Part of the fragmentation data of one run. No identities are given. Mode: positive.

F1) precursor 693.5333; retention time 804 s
167.112;6  411.278;11  525.302;8  690.498;8  690.549;18
690.597;6  690.702;7  691.462;23  691.523;11  693.529;100

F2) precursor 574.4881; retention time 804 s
139.112;1  140.030;8  294.165;1  374.414;1  444.431;2
533.570;2  571.381;2  571.435;2  572.430;2  574.481;100

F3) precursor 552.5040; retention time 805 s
100.037;13  111.122;7  118.050;10  435.456;13  507.267;9
511.400;10  513.395;10  549.457;14  550.628;13  552.499;100

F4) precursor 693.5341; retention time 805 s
131.084;5  146.119;20  285.097;4  293.215;4  326.086;4
411.276;6  412.275;6  689.537;5  691.461;13  693.528;100

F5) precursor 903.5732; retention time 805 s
146.118;9  177.093;11  505.271;11  515.246;10  609.280;11
627.259;12  629.237;10  885.572;10  901.653;10  903.563;100

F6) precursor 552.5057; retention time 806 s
100.038;9  118.045;9  128.105;9  181.049;13  453.462;6
510.478;11  549.610;6  550.520;7  550.631;26  552.499;100

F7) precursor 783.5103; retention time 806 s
136.118;5  373.209;5  404.245;8  779.565;5  779.822;6
780.502;4  780.622;5  781.600;7  781.718;6  783.500;100

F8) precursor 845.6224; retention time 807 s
207.101;6  279.087;18  297.097;9  673.466;8  733.488;11
785.591;17  786.593;8  842.645;13  843.615;8  845.612;100

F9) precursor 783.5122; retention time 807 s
150.133;3  403.245;4  601.357;5  779.518;4  779.569;4
780.797;3  781.534;5  781.587;3  781.634;6  783.503;100

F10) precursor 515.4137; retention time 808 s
469.366;12  470.368;11  471.375;4  513.352;5  513.404;14
513.518;4  515.408;100

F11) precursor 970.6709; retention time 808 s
56.063;40  146.117;100  235.214;42  418.187;80  436.199;44
798.514;48  910.648;72  911.628;48  912.637;48  968.685;45

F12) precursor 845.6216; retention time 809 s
279.087;23  280.090;5  297.096;8  673.462;9  733.488;9
785.589;11  786.588;7  842.646;7  843.635;7  845.611;100

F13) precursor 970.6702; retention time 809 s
146.116;8  354.172;7  372.183;9  400.171;18  418.185;22
419.184;7  858.518;7  910.635;8  911.644;17  970.658;100

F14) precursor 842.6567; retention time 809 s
235.096;24  279.088;100  280.093;21  297.097;71  673.460;34
733.484;26  785.587;59  786.588;22  840.637;21  842.648;89

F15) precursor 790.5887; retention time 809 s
146.120;44  149.060;46  175.125;45  388.078;45  548.393;90
577.393;46  678.443;63  731.532;46  787.602;100  788.588;75

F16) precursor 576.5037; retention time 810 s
121.104;3  140.030;2  160.127;2  378.709;2  558.522;2
573.404;3  573.510;2  574.405;2  574.473;5  576.498;100

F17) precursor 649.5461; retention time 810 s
91.020;3  122.096;4  146.116;7  483.366;3  629.617;3
646.479;4  647.372;3  647.426;9  647.642;3  649.536;100

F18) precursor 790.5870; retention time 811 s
146.120;100  279.088;89  280.084;57  348.177;61  436.266;71
565.275;57  678.468;86  679.462;59  787.597;95  788.619;82

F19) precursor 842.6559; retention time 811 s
207.103;24  235.094;19  279.086;100  297.100;52  733.488;49
734.489;18  785.587;43  786.594;17  840.631;19  842.649;79

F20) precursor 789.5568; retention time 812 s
279.087;14  505.285;8  548.388;7  677.424;12  678.437;8
729.521;7  785.510;7  786.587;18  787.593;19  789.550;100

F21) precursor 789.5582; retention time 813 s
235.099;6  279.086;14  505.280;6  617.405;5  677.426;10
678.440;7  729.522;8  786.583;20  787.589;21  789.549;100

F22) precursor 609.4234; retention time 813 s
146.115;8  352.325;2  369.206;2  395.237;4  593.549;2
606.431;5  607.474;8  609.416;100

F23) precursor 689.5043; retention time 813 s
146.119;6  353.119;6  465.245;15  546.535;6  577.367;25
578.377;9  579.375;7  686.433;6  687.516;13  689.497;100

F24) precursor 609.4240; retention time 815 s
133.105;56  153.071;60  175.153;66  324.177;59  369.208;88
441.232;75  522.363;61  606.421;71  607.360;61  607.419;100

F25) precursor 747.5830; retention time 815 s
146.118;8  197.079;4  335.172;6  523.323;7  635.443;20
636.455;4  637.453;6  711.371;4  745.551;10  747.574;100

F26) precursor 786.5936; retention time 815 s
207.102;20  235.096;13  279.085;48  297.094;14  617.398;16
674.456;19  677.424;18  729.523;25  784.569;14  786.582;100

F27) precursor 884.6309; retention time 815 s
217.106;13  335.111;10  374.157;27  559.227;10  591.257;8
772.502;12  825.597;12  880.610;9  882.592;14  884.620;100

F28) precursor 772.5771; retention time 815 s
146.117;12  194.128;12  243.121;9  335.221;12  354.163;9
391.282;18  392.281;11  769.672;10  770.575;10  772.568;100

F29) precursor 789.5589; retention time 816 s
235.097;9  279.088;22  297.098;10  617.404;11  677.426;15
729.529;15  730.531;6  786.583;9  787.590;7  789.549;100

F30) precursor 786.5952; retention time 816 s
207.102;32  235.098;48  279.087;100  280.091;26  297.098;40
617.404;48  677.422;39  729.530;71  730.527;34  786.587;91

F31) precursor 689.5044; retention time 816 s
146.116;10  465.247;18  467.261;12  546.524;9  577.370;19
578.377;8  579.387;25  685.607;7  687.466;8  689.499;100

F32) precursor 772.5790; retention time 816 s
207.136;12  335.220;36  336.229;13  347.234;9  349.232;12
354.163;11  391.280;29  575.431;10  770.751;12  772.572;100

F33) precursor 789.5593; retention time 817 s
207.102;7  279.088;32  297.099;12  617.403;13  677.425;10
729.529;18  730.531;8  786.586;8  787.592;6  789.550;100

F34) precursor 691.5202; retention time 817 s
146.119;12  465.248;6  467.261;8  468.280;7  549.483;4
577.371;4  579.384;27  580.389;9  689.494;27  691.511;100

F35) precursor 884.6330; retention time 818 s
285.166;6  328.152;7  330.166;7  374.158;13  375.165;6
712.478;6  824.602;11  825.600;9  826.618;7  884.623;100

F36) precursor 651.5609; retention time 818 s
146.139;4  155.067;3  280.268;3  311.299;3  392.183;5
549.461;3  649.449;15  649.504;7  649.541;5  651.554;100

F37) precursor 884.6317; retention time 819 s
122.096;5  328.153;5  374.161;25  392.173;6  712.482;11
772.497;5  824.598;17  825.603;7  881.587;5  884.624;100

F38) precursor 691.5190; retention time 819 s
146.121;7  465.252;8  467.270;5  549.470;4  577.370;10
579.384;15  580.388;9  689.498;36  689.665;4  691.513;100

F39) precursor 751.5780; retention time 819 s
146.115;6  175.135;5  322.123;5  465.297;5  469.308;5
747.577;9  748.578;7  749.502;11  749.639;5  751.568;100

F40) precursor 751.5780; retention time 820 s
431.241;6  469.310;11  747.532;14  747.573;11  748.537;8
748.583;7  749.502;12  749.536;10  749.585;13  751.574;100

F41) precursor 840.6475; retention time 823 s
207.106;45  251.096;30  261.073;28  279.088;100  297.098;85
298.105;30  673.469;49  733.489;27  734.486;25  837.665;23

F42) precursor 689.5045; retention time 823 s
335.111;6  448.244;4  465.242;18  466.245;6  523.328;5
577.370;35  578.371;11  579.382;13  580.383;6  689.497;100

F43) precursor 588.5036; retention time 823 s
126.064;60  154.049;64  264.166;60  535.498;60  585.290;51
585.387;100  585.478;47  586.505;49

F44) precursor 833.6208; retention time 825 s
178.162;6  224.091;6  829.639;6  830.700;6  831.635;13
831.852;5  833.613;100

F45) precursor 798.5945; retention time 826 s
684.479;7  686.461;20  687.471;8  688.465;8  795.610;18
796.526;10  796.606;15  796.686;10  796.761;7  798.593;100

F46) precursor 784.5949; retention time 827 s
205.086;26  233.081;40  251.096;29  261.078;22  279.089;100
297.099;43  595.429;18  617.410;18  677.432;20  729.534;20

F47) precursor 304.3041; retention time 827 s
91.053;22  212.238;100  213.240;80

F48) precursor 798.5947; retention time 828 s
118.122;4  574.331;6  686.460;20  687.454;8  742.537;6
795.598;10  795.699;5  796.539;4  796.591;11  798.587;100

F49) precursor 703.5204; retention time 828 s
146.120;46  297.087;54  479.264;54  591.387;100  592.389;66
593.404;38  701.002;34  701.503;67  701.556;44  701.606;81

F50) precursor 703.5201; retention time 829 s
279.198;2  367.140;2  461.254;3  479.258;14  480.265;5
591.387;28  592.389;10  593.398;2  701.591;2  703.513;100

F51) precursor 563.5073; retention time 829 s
524.379;3  560.385;3  560.500;9  561.395;8  561.512;11
563.503;100

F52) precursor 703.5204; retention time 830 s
367.139;2  461.251;3  462.260;1  479.265;10  480.266;2
591.390;25  592.393;11  593.394;3  647.448;1  703.514;100

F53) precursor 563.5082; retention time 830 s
278.286;2  521.383;1  523.400;1  525.416;1  560.382;1
560.503;5  561.402;2  561.490;1  563.504;100

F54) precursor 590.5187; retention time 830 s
122.095;5  236.238;6  553.423;5  587.417;11  587.481;10
587.551;5  588.503;11  590.514;100

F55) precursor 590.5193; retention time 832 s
128.111;4  146.112;3  154.046;8  241.125;3  543.420;4
574.513;3  587.408;5  588.417;4  588.496;4  590.512;100

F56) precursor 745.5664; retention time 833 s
332.183;3  521.302;4  633.438;4  741.565;3  742.586;4
742.726;4  743.368;3  743.483;5  743.588;4  745.558;100

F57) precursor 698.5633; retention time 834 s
163.076;10  181.049;12  207.061;11  253.071;57  327.145;15
367.142;10  439.263;14  479.262;27  552.418;11  591.387;100

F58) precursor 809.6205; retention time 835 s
128.108;14  181.052;7  455.228;11  703.506;13  704.536;7
806.565;7  806.636;7  807.586;10  807.632;9  809.613;100

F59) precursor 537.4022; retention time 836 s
236.237;4  252.270;9  253.271;3  264.270;52  265.270;20
282.280;8  502.497;4  520.511;27  521.514;8  537.398;100

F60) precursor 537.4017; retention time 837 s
252.267;7  264.271;57  265.271;10  282.282;9  343.328;4
487.741;3  502.505;6  520.509;14  521.516;13  537.397;100

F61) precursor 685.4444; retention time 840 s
163.079;3  496.271;3  641.339;2  685.437;100

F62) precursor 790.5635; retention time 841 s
122.098;13  123.099;6  124.088;7  128.107;100  129.112;12
130.158;30  551.325;4  663.458;8  664.459;7  665.463;5

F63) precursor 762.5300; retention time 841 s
495.268;59  496.266;18  551.329;43  552.334;18  607.393;12
663.455;100  664.460;39  665.463;15  725.381;11  759.575;16

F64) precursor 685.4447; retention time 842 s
146.121;1  497.273;1  685.440;100

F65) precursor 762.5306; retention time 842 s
439.206;21  495.267;66  496.271;23  551.334;53  552.336;28
607.395;25  663.459;100  664.462;63  759.580;45  760.583;33

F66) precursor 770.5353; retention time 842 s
108.082;100  109.082;9  113.106;5  495.265;8  663.453;8
725.377;13  726.377;8  727.378;19  728.393;9  768.744;5

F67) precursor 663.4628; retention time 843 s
264.270;7  383.144;18  439.205;53  440.208;18  495.267;100
496.271;33  497.272;6  551.329;14  607.391;12  663.453;47

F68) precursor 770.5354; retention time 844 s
105.072;7  108.081;100  109.081;21  110.082;7  551.328;7
663.446;6  725.374;11  726.380;9  727.380;10  728.377;13

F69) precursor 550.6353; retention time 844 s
481.271;8  534.519;7  547.487;4  547.854;8  548.356;4
548.529;6  550.628;100

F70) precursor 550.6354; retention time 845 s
189.164;61  298.344;79  299.344;47  481.262;56  509.380;37
519.295;55  548.472;57  548.840;100

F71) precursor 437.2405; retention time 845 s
331.171;28  435.140;25  435.218;100

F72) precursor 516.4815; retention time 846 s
143.015;15  155.069;4  473.373;8  475.393;6  516.475;100

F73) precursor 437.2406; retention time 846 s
421.199;6  435.214;17  435.364;8  437.234;100

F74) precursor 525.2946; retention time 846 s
161.077;8  483.372;7  485.365;12  487.398;5  495.252;8
522.596;8  523.270;19  523.421;9  523.607;12  525.287;100

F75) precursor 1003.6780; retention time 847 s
247.091;8  342.196;8  349.124;8  359.108;11  377.123;19
703.421;9  943.647;15  1000.705;34  1001.709;29  1003.668;100

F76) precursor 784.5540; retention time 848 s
107.071;12  118.088;9  122.096;100  123.098;32  128.107;24
495.273;10  664.456;10  781.537;9  781.619;12  782.634;10

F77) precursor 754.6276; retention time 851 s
146.114;23  163.074;23  181.048;42  207.064;39  253.070;68
383.209;43  495.330;51  535.329;39  607.455;39  647.449;100

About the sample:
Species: Cyanobacteria
MS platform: maXis
Preparation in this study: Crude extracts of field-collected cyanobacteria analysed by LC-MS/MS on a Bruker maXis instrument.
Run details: method: maXis LC-MS/MS; material: field-collected marine cyanobacteria crude extract
Project: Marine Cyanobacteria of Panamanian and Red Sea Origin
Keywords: cyanobacteria
